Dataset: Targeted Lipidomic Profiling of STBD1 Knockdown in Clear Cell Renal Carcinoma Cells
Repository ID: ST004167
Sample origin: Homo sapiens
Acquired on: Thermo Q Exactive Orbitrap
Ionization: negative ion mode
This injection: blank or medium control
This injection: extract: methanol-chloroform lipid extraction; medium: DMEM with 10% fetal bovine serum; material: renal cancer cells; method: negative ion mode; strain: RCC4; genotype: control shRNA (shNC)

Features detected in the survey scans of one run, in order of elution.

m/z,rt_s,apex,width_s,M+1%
822.6029,724,5.6e4,7,61
1063.6527,724,2.5e4,10,-
807.6105,724,2.2e4,6,-
1004.7265,726,9.6e4,8,59
791.4920,726,2.1e4,6,-
267.8482,726,1.3e4,59,-
283.2283,726,1.2e4,20,-
209.0820,726,1.1e4,15,-
833.6774,728,9.3e4,11,49
824.6182,728,5.1e4,15,48
901.6646,728,2.6e4,11,61
265.8511,728,1.7e4,34,-
232.9147,728,1.2e4,49,-
526.8547,728,1.2e4,16,-
947.6606,729,3.4e4,7,79
730.8213,729,1.1e4,10,-
1221.8205,733,3.7e4,8,-
744.5918,733,1.6e4,13,-
1206.8108,734,3.1e4,7,78
642.8379,736,1.1e4,44,-
207.0662,736,1.0e4,28,-
657.5799,737,1.1e5,8,-
666.6053,737,1.0e5,7,62
656.5769,737,8.3e4,7,-
683.5960,737,5.0e4,13,38
845.6804,737,4.3e4,13,-
366.8751,737,2.5e4,72,-
210.9494,737,1.5e4,56,-
700.5268,737,1.5e4,13,-
297.2076,737,1.3e4,52,-
992.6635,739,1.0e5,7,51
892.6076,739,8.6e4,8,57
1316.7682,739,8.5e4,7,68
914.6460,739,5.9e4,7,65
754.5664,739,5.7e4,7,-
810.6832,739,5.6e4,7,56
1238.7531,739,4.9e4,7,-
1384.7571,739,4.2e4,7,76
933.6922,739,3.3e4,8,-
627.5611,739,3.1e4,7,-
